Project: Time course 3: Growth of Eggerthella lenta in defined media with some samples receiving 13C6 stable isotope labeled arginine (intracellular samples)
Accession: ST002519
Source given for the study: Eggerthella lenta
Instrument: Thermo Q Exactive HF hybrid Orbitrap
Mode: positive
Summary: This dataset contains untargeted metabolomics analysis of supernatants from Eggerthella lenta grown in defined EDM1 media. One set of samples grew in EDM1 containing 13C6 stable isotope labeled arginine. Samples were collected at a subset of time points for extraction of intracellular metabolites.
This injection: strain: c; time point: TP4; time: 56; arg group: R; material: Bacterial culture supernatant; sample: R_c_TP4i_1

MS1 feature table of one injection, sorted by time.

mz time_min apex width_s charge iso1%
430.9143 7.68 1.7e5 7 - -
566.8897 7.68 5.9e4 5 - -
214.1487 7.69 2.2e5 9 1 12
165.1315 7.69 2.1e5 7 1 11
178.1077 7.69 3.1e4 8 - -
90.0551 7.70 2.2e5 7 - -
162.1126 7.70 1.1e5 7 - -
158.0925 7.70 4.9e4 6 - -
165.0637 7.70 4.8e4 9 - -
60.0446 7.71 1.9e5 5 - -
294.9392 7.71 1.4e5 8 - -
498.9017 7.71 8.3e4 6 - -
162.0502 7.71 4.9e4 5 - -
243.9424 7.71 4.7e4 13 - -
164.0918 7.71 3.5e4 14 - -
158.0346 7.71 3.3e4 7 - -
185.1147 7.71 3.2e4 9 - -
196.1805 7.72 1.6e5 17 - -
160.0347 7.72 7.9e4 6 - -
213.2075 7.72 6.6e4 6 - -
250.1776 7.72 5.9e4 5 - -
230.0854 7.72 4.5e4 42 - -
212.2120 7.72 4.4e4 11 - -
227.9556 7.72 3.9e4 7 - -
111.0918 7.73 3.5e5 3 - -
130.0864 7.73 1.8e5 98 - -
101.1074 7.73 1.7e5 3 - -
113.1074 7.73 1.5e5 44 - -
196.1783 7.73 1.3e5 13 - -
155.1180 7.73 7.7e4 15 - -
197.1677 7.73 7.1e4 16 - -
198.1237 7.73 6.4e4 7 - -
216.9231 7.73 5.8e4 9 - -
226.1924 7.73 5.4e4 26 - -
183.1496 7.73 5.2e4 31 - -
372.8820 7.73 5.2e4 11 - -
180.1500 7.73 5.0e4 13 - -
320.8641 7.73 4.6e4 5 - -
440.8699 7.73 3.7e4 8 - -
215.1123 7.73 3.6e4 9 - -
196.1451 7.73 3.5e4 5 - -
353.8693 7.73 3.2e4 5 - -
92.0370 7.74 1.4e5 14 1 8
304.8944 7.74 1.1e5 19 - -
306.8949 7.74 6.5e4 4 - -
184.8894 7.74 6.4e4 8 - -
252.8765 7.74 5.2e4 5 - -
164.9301 7.74 4.6e4 21 - -
196.1559 7.76 7.6e4 14 - -
198.1959 7.76 5.1e4 6 - -
140.9972 7.76 3.4e4 13 - -
105.0448 7.77 1.4e5 26 - -
122.0812 7.77 1.3e5 3 - -
162.9072 7.77 8.1e4 21 - -
96.0808 7.77 3.8e4 10 - -
238.9077 7.77 3.7e4 19 - -
90.0550 7.78 2.8e5 5 - -
214.1445 7.78 2.8e5 7 - -
88.0758 7.78 1.9e5 12 - -
83.0604 7.78 1.4e5 19 - -
182.1654 7.78 8.5e4 23 - -
470.8125 7.78 4.0e4 16 - -
139.0503 7.78 3.6e4 6 - -
220.1700 7.78 3.5e4 5 - -
73.0761 7.79 1.5e5 3 - -
73.0889 7.79 3.2e4 12 - -
60.0446 7.80 2.5e5 3 - -
214.1497 7.80 2.4e5 8 - -
74.0980 7.80 2.2e5 11 - -
101.1074 7.80 2.1e5 12 - -
90.9767 7.80 1.5e5 23 - -
214.1154 7.80 1.5e5 7 - -
85.0761 7.80 9.4e4 16 - -
214.0604 7.80 9.0e4 12 - -
214.0568 7.80 4.7e4 8 - -
216.0735 7.80 4.4e4 3 - -
159.0266 7.80 4.4e4 7 - -
213.9672 7.80 4.1e4 9 - -
198.1740 7.80 3.9e4 10 - -
239.1495 7.80 3.5e4 4 - -
149.0234 7.80 3.5e4 32 - -
148.0428 7.80 3.2e4 3 - -
214.0318 7.82 2.8e5 29 - -
214.1124 7.83 1.8e5 7 - -
214.1189 7.83 7.7e4 19 - -
214.0473 7.83 6.1e4 6 - -
213.9747 7.83 3.8e4 15 - -
60.0446 7.84 2.5e5 3 - -
73.0761 7.84 1.3e5 3 - -
83.0605 7.84 1.1e5 16 - -
170.1290 7.84 1.0e5 27 - -
142.0976 7.84 5.2e4 31 - -
159.0264 7.84 3.9e4 7 - -
111.0918 7.85 3.4e5 18 - -
214.0704 7.85 3.0e5 17 1 10
102.1279 7.85 2.1e5 48 1 9
215.1048 7.85 8.5e4 10 - -
198.1960 7.85 5.0e4 4 - -
169.1448 7.85 3.5e4 18 - -
228.2321 7.85 3.4e4 5 - -
